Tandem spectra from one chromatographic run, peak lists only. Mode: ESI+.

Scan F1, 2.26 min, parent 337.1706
89.0606 477
99.1184 158
124.0891 209
149.0607 196
164.0790 196
166.0897 326
217.1009 161
238.1639 168
251.0838 333
266.9987 165
299.1212 213
302.7120 196
319.1663 209
337.1682 999

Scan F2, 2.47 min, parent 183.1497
85.0623 136
95.0836 165
113.9654 257
116.9737 126
128.0527 271
136.0737 281
155.0847 165
156.1389 999
159.9654 364
165.0906 228
167.0921 53
178.9901 150
183.1514 766

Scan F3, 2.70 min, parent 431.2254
115.0736 87
133.1036 66
146.0982 67
159.1171 59
189.0938 55
227.1254 63
237.1590 64
249.1144 65
263.1288 71
386.1539 60
412.1948 65
429.1721 56
429.2306 68
431.2255 999

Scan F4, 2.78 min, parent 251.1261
117.0903 124
120.0801 98
125.0908 121
139.0751 166
151.1102 113
159.0176 143
186.1157 121
193.0985 124
215.1167 143
219.0711 200
223.0762 117
233.1910 136
241.1245 102
251.1251 999

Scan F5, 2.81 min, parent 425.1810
89.0598 225
93.0720 270
99.0790 213
109.0635 304
126.0904 240
166.0823 179
185.1016 206
227.1143 185
365.1630 203
369.2390 325
387.2581 200
389.2377 197
405.2375 234
425.1786 999

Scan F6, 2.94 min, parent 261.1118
95.0871 81
105.0418 62
108.9553 102
113.0553 89
133.1051 72
134.0734 97
151.1107 62
173.0658 132
175.0977 89
186.1817 91
187.0987 86
206.9240 56
214.2192 72
261.1104 999

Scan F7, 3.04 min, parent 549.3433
136.0763 56
225.1406 201
226.1452 54
227.1548 108
239.1561 63
241.1701 87
299.1757 770
300.1835 517
301.1888 268
424.2561 132
425.2681 116
426.2755 51
547.3267 189
549.3441 999

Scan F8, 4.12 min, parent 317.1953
86.0969 472
112.0757 89
135.0451 999
136.0467 78
149.0612 52
168.1398 42
183.0804 58
187.0739 76
189.0891 39
194.1545 99
213.0920 79
231.1049 119
315.2451 34
317.1942 117

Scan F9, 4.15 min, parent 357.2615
79.0567 62
81.0706 119
105.0464 58
131.0834 59
133.1025 104
147.1108 75
178.1662 62
185.1354 105
197.1353 72
281.2248 102
299.2394 65
340.2873 65
355.2519 116
357.2619 999

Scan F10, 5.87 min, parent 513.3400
81.0688 6
121.1021 12
135.1202 9
177.1106 12
213.0717 10
217.1037 11
231.0897 15
275.1098 67
276.1153 21
283.2663 5
311.2984 38
455.3346 24
493.4294 7
513.3400 999

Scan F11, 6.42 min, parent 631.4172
117.0918 36
135.0480 12
177.1271 15
189.1614 13
281.2226 14
311.2995 44
320.1553 12
363.1628 18
385.2205 12
416.3218 24
568.4405 17
571.4127 24
629.4215 558
631.4164 999

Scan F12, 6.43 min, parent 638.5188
87.0440 22
89.0587 77
133.0844 62
145.1023 22
177.1131 40
311.2930 999
312.2986 226
593.4553 68
594.4564 27
638.5185 690

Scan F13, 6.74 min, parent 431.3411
95.0868 49
122.0715 53
150.0674 87
151.0768 551
152.0798 62
161.0606 44
163.1122 58
165.0944 85
177.0972 74
189.0916 52
191.1089 84
311.2943 999
312.2974 156
414.3496 267

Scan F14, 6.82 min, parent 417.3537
83.0867 21
85.1007 22
151.0757 132
152.0800 25
161.1333 40
177.0912 24
191.1068 53
273.2219 91
274.2192 22
311.2953 999
312.2997 158
313.3126 27

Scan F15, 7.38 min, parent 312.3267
85.0997 142
101.0615 105
105.0693 108
107.0905 111
159.1175 168
163.1497 88
174.1048 131
187.1572 111
200.9065 100
201.1600 91
265.2513 97
268.2643 102
293.2825 162
312.3236 999

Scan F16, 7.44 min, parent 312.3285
83.0864 75
86.0616 95
97.0656 83
97.1014 89
102.0944 75
111.1194 79
131.0851 114
138.1356 97
153.0716 64
157.0992 83
169.0682 68
173.1358 106
310.3131 104
312.3246 999

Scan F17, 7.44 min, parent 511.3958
93.0682 92
125.1371 65
128.0689 61
133.1031 65
142.0249 480
153.1251 48
176.9633 53
202.0895 70
481.1217 66
494.4529 49
498.4034 77
508.4388 125
509.4182 96
511.3942 999

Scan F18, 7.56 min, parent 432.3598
98.9846 999
116.9951 111
135.0812 56
151.0736 65
152.0839 108
164.0835 254
173.0967 35
176.0845 36
189.0912 105
190.0958 38
191.1068 771
192.1101 98
414.3487 42
432.3586 217

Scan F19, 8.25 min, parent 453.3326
133.0851 23
149.1314 30
187.0373 982
187.0750 38
188.0386 103
200.0779 23
205.0428 86
217.1562 25
228.0568 26
363.3128 26
450.4134 24
451.3587 32
451.3947 62
453.3316 999

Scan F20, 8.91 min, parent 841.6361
81.0358 7
133.0870 8
227.1997 19
228.2038 11
255.2316 40
256.2369 16
283.2659 34
284.2647 30
297.2769 13
311.2953 36
312.3000 32
837.6829 35
838.6796 49
841.6349 999

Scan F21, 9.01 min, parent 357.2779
105.0717 131
119.0805 122
133.1014 191
135.1176 209
159.1154 162
189.1654 122
195.1358 147
209.1525 124
218.1574 118
261.1944 128
263.1948 120
275.1999 104
355.2672 155
357.2813 999

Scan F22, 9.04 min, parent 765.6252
109.1027 7
192.1120 6
283.2673 13
284.2683 7
311.2888 6
312.3011 12
387.3252 6
509.3875 10
528.3542 6
705.5125 9
762.6686 10
763.8923 9
765.6227 999

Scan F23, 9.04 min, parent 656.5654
81.0717 86
121.1015 72
123.0823 83
160.1263 70
163.1466 96
187.1475 65
201.1643 71
213.1596 87
215.1814 83
321.2574 66
339.2702 175
355.2620 81
356.2984 999
357.2962 305

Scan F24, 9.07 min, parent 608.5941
208.2107 34
224.2375 54
236.2385 999
237.2385 103
250.2537 201
254.2467 118
264.2663 110
268.2692 36
282.2760 46
546.5343 45
572.5804 79
573.5773 37
590.5848 586
591.5934 71

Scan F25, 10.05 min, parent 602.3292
104.8820 48
208.0115 70
214.0610 40
225.0148 55
243.0244 128
268.0575 42
271.9224 52
286.0707 999
287.0733 179
299.2569 46
317.0742 38
599.5183 38
600.5150 46
602.3248 121

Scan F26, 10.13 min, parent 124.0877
107.0595 47
124.0875 999

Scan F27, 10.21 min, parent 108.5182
87.0057 552
94.0120 460
97.0788 657
98.0144 473
106.0144 999

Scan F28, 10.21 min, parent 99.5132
74.9387 80
87.0055 489
89.0038 196
96.0115 391
97.0098 999
98.0071 280

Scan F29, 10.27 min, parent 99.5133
74.9377 28
87.0052 640
87.1027 21
88.0057 219
88.0233 57
88.9550 66
89.1044 52
92.9501 33
96.0097 999
96.1250 81
97.0108 607
98.0072 114

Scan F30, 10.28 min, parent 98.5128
78.0000 196
87.0055 910
88.0229 112
89.0103 115
94.9963 57
95.0119 76
95.9889 110
96.0112 999

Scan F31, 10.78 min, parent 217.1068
132.9616 105
132.9968 67
151.9416 45
153.9587 86
157.9679 105
169.9472 45
172.9526 38
175.9803 74
180.9149 62
193.1416 134
203.1469 91
217.1057 999

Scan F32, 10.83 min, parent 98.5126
86.0108 240
87.0063 999
87.9584 76
88.9513 88
96.0101 304

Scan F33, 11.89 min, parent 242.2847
171.1131 67
181.1904 80
185.1297 85
242.2825 999

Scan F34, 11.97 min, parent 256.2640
88.0801 67
97.0634 81
143.1107 123
172.1671 78
215.1157 81
228.2310 84
256.2611 999

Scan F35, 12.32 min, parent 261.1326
118.0523 152
188.9210 144
191.0883 46
225.1363 258
238.8452 80
259.1096 137
261.1313 999

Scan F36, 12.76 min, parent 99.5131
87.0053 707
88.0060 213
89.0027 38
90.9469 89
96.0098 665
96.0473 52
97.0093 999
97.1116 51
97.9618 70

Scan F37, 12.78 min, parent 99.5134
79.0002 59
87.0054 101
87.0881 50
87.1051 68
88.0066 58
90.9512 73
96.0099 262
97.0110 999
97.1188 74
98.0052 67

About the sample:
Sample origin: Homo sapiens
MS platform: maXis
Study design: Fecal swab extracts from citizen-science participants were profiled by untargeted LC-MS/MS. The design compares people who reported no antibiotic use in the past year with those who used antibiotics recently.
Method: RP C18 LC-MS/MS positive, maXis qTOF
Material: feces (swab extract)
Extract: 90% ethanol
Title: AMG 500 antibiotics 09222016
